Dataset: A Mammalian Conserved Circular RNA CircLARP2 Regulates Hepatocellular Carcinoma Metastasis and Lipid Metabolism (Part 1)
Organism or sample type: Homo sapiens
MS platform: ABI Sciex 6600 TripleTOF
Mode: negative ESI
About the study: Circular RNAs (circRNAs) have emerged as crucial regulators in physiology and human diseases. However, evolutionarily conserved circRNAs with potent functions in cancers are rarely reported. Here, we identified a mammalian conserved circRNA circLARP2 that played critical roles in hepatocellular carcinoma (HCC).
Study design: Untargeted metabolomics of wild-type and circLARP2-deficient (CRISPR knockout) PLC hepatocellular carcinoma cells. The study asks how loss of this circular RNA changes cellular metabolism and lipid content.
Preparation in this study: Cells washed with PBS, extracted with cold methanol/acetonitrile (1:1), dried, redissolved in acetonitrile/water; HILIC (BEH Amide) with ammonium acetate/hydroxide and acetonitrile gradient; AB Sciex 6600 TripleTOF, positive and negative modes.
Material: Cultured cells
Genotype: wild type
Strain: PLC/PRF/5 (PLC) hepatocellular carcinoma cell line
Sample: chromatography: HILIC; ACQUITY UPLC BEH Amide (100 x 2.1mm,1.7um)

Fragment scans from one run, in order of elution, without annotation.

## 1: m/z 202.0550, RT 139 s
59.012 / 100, 99.923 / 100

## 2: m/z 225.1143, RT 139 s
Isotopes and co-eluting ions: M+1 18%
106.044 / 100, 163.117 / 100, 59.014 / 80, 124.052 / 40, 61.017 / 20, 80.962 / 20, 125.055 / 20, 133.053 / 20, 143.067 / 20

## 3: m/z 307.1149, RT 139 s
233.143 / 100, 74.022 / 50, 163.114 / 50

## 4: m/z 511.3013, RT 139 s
283.265 / 100, 511.301 / 67, 152.994 / 33, 282.244 / 33

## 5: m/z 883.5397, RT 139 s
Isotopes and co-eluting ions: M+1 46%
883.528 / 100, 778.574 / 38, 752.576 / 6, 852.571 / 5, 809.596 / 4, 303.233 / 3, 777.563 / 3, 802.586 / 3, 852.641 / 3, 723.490 / 2

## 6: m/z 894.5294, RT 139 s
883.541 / 100, 820.576 / 44, 884.539 / 18, 778.546 / 8, 778.574 / 8, 61.990 / 7, 752.557 / 5, 819.570 / 5, 821.582 / 5, 852.563 / 5

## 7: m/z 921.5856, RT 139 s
820.584 / 100, 883.516 / 83, 847.602 / 73, 894.635 / 39, 894.555 / 39, 778.601 / 19, 819.570 / 19, 821.562 / 19, 821.606 / 19, 847.643 / 19

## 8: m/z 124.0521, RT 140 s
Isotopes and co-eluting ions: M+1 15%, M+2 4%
61.992 / 100, 79.963 / 100

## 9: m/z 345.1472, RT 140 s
197.065 / 100, 41.998 / 67, 74.020 / 67, 147.049 / 67, 235.136 / 67, 59.012 / 33, 87.007 / 33, 178.120 / 33, 240.233 / 33, 267.184 / 33

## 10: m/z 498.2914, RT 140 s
498.285 / 100, 235.136 / 12

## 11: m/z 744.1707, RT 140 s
281.249 / 100, 255.228 / 37, 480.311 / 10, 253.219 / 3, 282.251 / 3, 462.290 / 3, 168.048 / 2, 279.233 / 2, 327.237 / 2, 488.299 / 2

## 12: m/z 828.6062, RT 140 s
754.582 / 100, 746.510 / 24, 828.609 / 16, 744.569 / 11, 755.575 / 8, 281.249 / 7, 305.246 / 6, 814.533 / 6, 327.229 / 5, 776.544 / 5

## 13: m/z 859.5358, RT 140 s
859.544 / 100, 857.518 / 64, 785.572 / 53, 754.578 / 52, 783.581 / 21, 783.557 / 17, 746.498 / 13, 783.628 / 13, 828.569 / 13, 828.621 / 13

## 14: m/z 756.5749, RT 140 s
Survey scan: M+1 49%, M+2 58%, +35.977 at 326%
756.568 / 100, 754.571 / 67, 281.249 / 49, 752.557 / 11, 267.232 / 9, 305.253 / 7, 307.257 / 7, 279.242 / 6, 253.219 / 4, 255.231 / 4

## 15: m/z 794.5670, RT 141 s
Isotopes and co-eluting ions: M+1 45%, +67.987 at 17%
794.577 / 100, 776.556 / 57, 744.557 / 20, 305.241 / 15, 774.525 / 12, 702.543 / 11, 303.231 / 9, 327.216 / 8, 329.248 / 7, 281.249 / 6

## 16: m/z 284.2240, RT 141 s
74.027 / 100

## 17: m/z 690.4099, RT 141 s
255.233 / 100, 227.197 / 42, 281.249 / 42, 201.119 / 32, 74.023 / 11, 168.042 / 11, 241.199 / 11, 241.225 / 11, 242.210 / 11, 254.219 / 11

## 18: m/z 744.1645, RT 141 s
281.249 / 100, 255.231 / 30, 728.567 / 29, 480.314 / 9, 729.554 / 4, 253.216 / 3, 282.253 / 2, 254.224 / 2, 283.243 / 2, 327.237 / 2

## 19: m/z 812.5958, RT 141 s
784.596 / 100, 760.531 / 62, 738.534 / 58, 760.558 / 34, 281.258 / 30, 760.492 / 30, 327.229 / 18, 739.528 / 18, 744.542 / 18, 744.572 / 18

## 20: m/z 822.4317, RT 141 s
61.990 / 100, 748.523 / 71, 770.569 / 65, 772.575 / 63, 784.604 / 49, 281.244 / 40, 738.519 / 32, 748.558 / 32, 748.573 / 32, 822.440 / 32

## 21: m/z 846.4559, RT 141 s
772.579 / 100, 771.576 / 12, 764.508 / 11, 764.539 / 9, 281.249 / 8, 87.007 / 4, 282.251 / 4, 770.577 / 3, 838.528 / 2, 61.990 / 2

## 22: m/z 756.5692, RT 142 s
746.514 / 100, 327.234 / 37, 747.520 / 12, 283.246 / 8, 281.246 / 8, 436.280 / 6, 267.235 / 2, 418.273 / 2, 328.244 / 1

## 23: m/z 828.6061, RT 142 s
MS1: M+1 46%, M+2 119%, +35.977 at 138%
754.571 / 100, 752.557 / 35, 746.514 / 29, 742.542 / 27, 755.590 / 9, 753.575 / 6, 281.251 / 6, 303.226 / 6, 327.239 / 4, 753.552 / 4

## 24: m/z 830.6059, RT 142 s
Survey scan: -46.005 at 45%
756.568 / 100, 754.571 / 20, 281.249 / 10, 770.580 / 9, 754.517 / 7, 746.506 / 6, 752.565 / 6, 770.553 / 4, 748.515 / 4, 757.588 / 4

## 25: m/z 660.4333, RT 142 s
281.258 / 100, 171.100 / 60, 660.434 / 50, 509.295 / 30, 171.115 / 20, 227.206 / 20, 509.314 / 20, 152.986 / 10, 253.216 / 10, 506.325 / 10

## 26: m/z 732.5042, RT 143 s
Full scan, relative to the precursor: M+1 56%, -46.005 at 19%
726.532 / 100, 281.244 / 29, 327.231 / 29, 720.488 / 26, 279.233 / 13, 727.551 / 13, 282.256 / 9, 255.233 / 8, 283.239 / 8, 422.262 / 8

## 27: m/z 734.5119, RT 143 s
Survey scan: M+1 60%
734.519 / 100, 732.513 / 78, 732.563 / 43, 301.213 / 34, 327.242 / 29, 726.524 / 26, 315.232 / 17, 726.551 / 17, 660.513 / 14, 281.246 / 10

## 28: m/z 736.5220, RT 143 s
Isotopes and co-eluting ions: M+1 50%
736.516 / 100, 303.229 / 99, 734.500 / 26, 301.216 / 15, 450.293 / 10, 291.238 / 8, 315.232 / 8, 662.450 / 8, 726.543 / 8, 732.494 / 8

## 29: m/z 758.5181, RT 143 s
281.249 / 100, 303.226 / 64, 736.516 / 55, 269.246 / 20, 269.260 / 19, 255.242 / 13, 78.962 / 9, 255.224 / 9, 267.230 / 9, 282.251 / 9

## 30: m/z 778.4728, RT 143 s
770.565 / 100, 281.249 / 29, 771.575 / 11, 704.515 / 6, 282.253 / 3, 303.233 / 3, 506.325 / 2, 61.989 / 1, 253.216 / 1, 329.240 / 1
